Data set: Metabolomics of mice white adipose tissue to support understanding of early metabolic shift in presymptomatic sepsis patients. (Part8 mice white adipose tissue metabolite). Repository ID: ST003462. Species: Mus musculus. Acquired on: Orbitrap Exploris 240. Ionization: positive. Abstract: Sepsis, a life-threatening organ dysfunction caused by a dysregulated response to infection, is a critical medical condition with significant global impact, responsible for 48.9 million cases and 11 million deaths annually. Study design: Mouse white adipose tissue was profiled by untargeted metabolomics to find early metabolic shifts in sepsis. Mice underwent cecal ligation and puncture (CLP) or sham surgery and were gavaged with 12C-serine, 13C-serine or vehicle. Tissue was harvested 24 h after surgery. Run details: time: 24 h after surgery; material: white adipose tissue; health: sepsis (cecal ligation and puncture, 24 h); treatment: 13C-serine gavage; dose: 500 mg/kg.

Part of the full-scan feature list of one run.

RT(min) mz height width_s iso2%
0.17 417.840 1.6e5 26 -
0.17 88.968 1.5e5 15 -
0.19 150.969 8.8e5 18 -
0.19 173.029 2.6e5 23 -
0.20 79.956 4.4e5 27 -
0.20 104.963 2.8e5 24 -
0.21 159.013 7.8e5 32 -
0.21 81.954 2.0e5 27 -
0.23 96.982 2.0e5 33 -
0.33 431.819 4.4e5 38 18
0.37 400.800 1.9e5 47 -
0.45 132.958 6.5e5 4 -
0.51 132.958 5.1e5 9 -
0.53 118.086 8.6e5 7 -
0.60 118.086 8.2e5 4 -
0.61 462.825 2.8e5 47 -
0.77 89.964 6.9e5 55 -
0.77 135.969 3.7e5 53 -
0.78 263.889 2.2e5 53 -
0.78 176.972 2.0e5 54 -
0.88 118.086 7.9e5 5 -
0.89 264.873 2.8e5 54 -
0.91 204.220 9.6e5 3 -
0.91 130.142 5.1e5 4 -
0.91 73.969 3.7e5 30 -
0.91 259.143 3.5e5 3 -
0.91 302.140 2.9e5 3 -
0.91 297.115 2.4e5 3 -
0.91 85.089 1.9e5 3 -
0.91 118.966 1.5e5 52 -
0.91 309.141 1.4e5 3 -
0.91 261.138 1.3e5 3 -
0.91 453.075 1.3e5 3 -
0.93 265.145 1.3e6 3 46
0.93 293.119 1.3e6 3 45
0.93 449.078 5.3e5 3 49
0.93 256.134 3.3e5 3 -
0.93 217.239 2.7e5 3 -
0.93 172.992 2.2e5 49 -
0.93 329.096 1.5e5 3 -
0.95 118.086 8.3e5 9 -
0.95 73.969 3.7e5 6 -
0.96 208.087 6.7e5 4 50
0.96 75.092 5.3e5 5 -
0.96 147.163 3.2e5 5 -
0.96 246.090 2.2e5 5 -
0.96 119.959 1.6e5 8 -
0.98 84.044 2.5e5 14 -
1.00 248.090 4.3e5 5 33
1.02 102.970 1.3e6 3 -
1.02 214.918 1.2e6 3 -
1.02 148.976 1.2e6 3 -
1.02 234.961 9.6e5 3 13
1.02 116.986 8.4e5 3 -
1.02 101.008 8.0e5 3 12
1.02 248.900 7.9e5 4 7
1.02 250.939 5.5e5 3 -
1.02 132.998 4.9e5 3 46
1.02 346.908 3.5e5 3 -
1.02 218.984 3.3e5 3 28
1.02 362.886 3.3e5 3 -
1.02 230.890 3.1e5 4 -
1.02 344.876 2.8e5 3 -
1.02 474.831 2.7e5 3 -
1.02 114.988 2.5e5 3 -
1.02 458.856 2.5e5 3 17
1.02 198.940 2.2e5 3 -
1.02 218.186 2.2e5 5 -
1.02 88.953 2.2e5 3 -
1.02 254.084 1.9e5 3 -
1.02 147.014 1.7e5 3 -
1.02 328.898 1.7e5 3 -
1.02 120.020 1.7e5 3 -
1.02 378.858 1.6e5 3 -
1.02 86.009 1.5e5 3 -
1.02 166.986 1.5e5 3 -
1.02 151.009 1.3e5 3 -
1.02 266.911 1.3e5 4 -
1.03 89.107 1.0e6 3 -
1.03 86.993 9.2e5 3 15
1.03 68.982 2.1e5 4 -
1.03 121.016 1.6e5 3 -
1.03 125.953 1.6e5 3 -
1.03 537.661 1.5e5 3 -
1.05 69.045 2.9e5 3 -
1.05 73.969 2.8e5 3 -
1.06 133.097 8.2e5 2 -
1.06 116.071 8.0e5 3 -
1.06 83.060 3.8e5 3 -
1.06 627.201 2.5e5 3 -
1.06 115.087 2.3e5 3 -
1.07 261.037 7.0e5 3 -
1.08 134.069 8.3e5 3 -
1.08 113.084 5.8e5 4 -
1.08 193.035 2.7e5 3 -
1.08 236.907 2.0e5 3 -
1.08 127.039 1.5e5 7 -
1.09 207.051 1.3e6 3 -
1.09 142.948 1.2e6 3 -
1.09 124.923 9.9e5 2 -
1.09 158.922 6.7e5 3 -
1.09 298.187 6.4e5 4 -
1.09 174.896 5.5e5 2 -
1.09 332.853 5.2e5 3 -
1.09 316.879 4.9e5 2 -
1.09 276.871 4.5e5 2 -
1.09 320.975 3.1e5 3 -
1.09 174.009 2.9e5 3 -
1.09 305.001 2.9e5 3 -
1.09 336.842 1.9e5 3 -
1.09 176.007 1.6e5 3 -
1.09 342.957 1.4e5 3 -
1.11 283.019 7.2e5 5 -
1.11 120.966 6.9e5 3 -
1.11 164.008 4.8e5 3 -
1.11 298.993 4.8e5 4 -
1.11 171.053 3.6e5 3 -
1.11 84.911 2.2e5 3 -
1.11 297.035 2.1e5 3 -
1.11 275.208 1.5e5 7 -
1.11 335.074 1.4e5 5 -
1.12 205.155 1.0e6 3 -
1.12 142.026 8.7e5 4 -
1.12 275.053 5.6e5 4 -
1.12 184.108 3.3e5 5 -
1.12 243.109 2.2e5 5 -
1.12 70.065 1.5e5 2 -
1.12 225.016 1.4e5 6 -
1.13 130.086 1.4e6 6 -
1.13 76.039 1.1e6 3 -
1.13 169.986 1.0e6 2 -
1.13 185.960 9.2e5 2 -
1.13 209.132 6.0e5 2 -
1.13 417.257 5.8e5 2 -
1.13 243.026 5.1e5 4 -
1.13 161.128 4.9e5 3 -
1.13 191.139 4.5e5 3 -
1.13 98.984 4.3e5 4 -
1.13 109.060 3.8e5 3 -
1.13 155.043 3.7e5 2 -
1.13 285.121 3.5e5 3 -
1.13 173.021 3.3e5 4 -
1.13 109.028 3.3e5 3 -
1.13 223.075 3.3e5 3 -
1.13 84.081 2.1e5 7 -
1.13 253.008 1.9e5 4 -
1.13 241.031 1.7e5 3 -
1.13 97.028 1.5e5 3 -
1.14 88.039 8.8e5 3 -
1.14 163.978 5.6e5 3 -
1.14 116.034 5.0e5 3 -
1.14 111.075 4.2e5 3 -
1.14 398.034 3.4e5 2 -
1.14 178.059 3.3e5 3 -
1.14 157.074 3.2e5 2 -
1.14 87.055 3.2e5 3 -
1.14 74.024 2.7e5 3 -
1.14 213.098 1.4e5 5 -
1.15 86.096 1.3e6 3 -
1.15 251.037 9.2e5 3 -
1.15 108.011 7.7e5 3 -
1.15 109.076 7.4e5 3 -
1.15 185.071 7.2e5 3 -
1.15 125.000 6.8e5 3 -
1.15 275.171 4.7e5 3 -
1.15 80.049 3.2e5 37 -
1.15 273.970 2.7e5 3 -
1.15 331.070 2.2e5 3 -
1.15 325.001 2.1e5 3 -
1.15 385.962 1.9e5 2 -
1.15 224.027 1.8e5 3 -
1.15 127.021 1.7e5 3 -
1.15 262.140 1.6e5 3 -
1.15 146.982 1.5e5 3 -
1.15 262.051 1.4e5 3 -
1.16 110.027 8.4e5 3 -
1.16 272.089 6.5e5 3 -
1.16 218.150 6.0e5 3 -
1.16 198.053 5.1e5 2 -
1.16 196.968 3.0e5 3 -
1.16 283.998 3.0e5 2 -
1.16 92.016 1.9e5 2 -
1.16 204.087 1.5e5 3 -
1.17 248.160 1.5e5 4 -
1.18 117.959 1.1e6 5 -
1.18 74.060 4.9e5 2 -
1.18 189.980 1.8e5 3 -
1.18 148.097 1.6e5 4 -
1.19 101.071 9.1e5 3 -
1.19 169.058 6.5e5 3 -
1.19 326.108 5.6e5 4 -
1.19 247.001 4.6e5 3 -
1.19 290.087 4.2e5 4 -
1.20 116.071 3.8e5 5 -
1.20 158.092 2.5e5 3 -
1.20 176.116 1.8e5 3 -
1.20 132.066 1.5e5 4 -
1.22 537.195 9.6e5 2 -
1.22 192.123 9.1e5 4 -
1.22 125.001 8.0e5 3 -
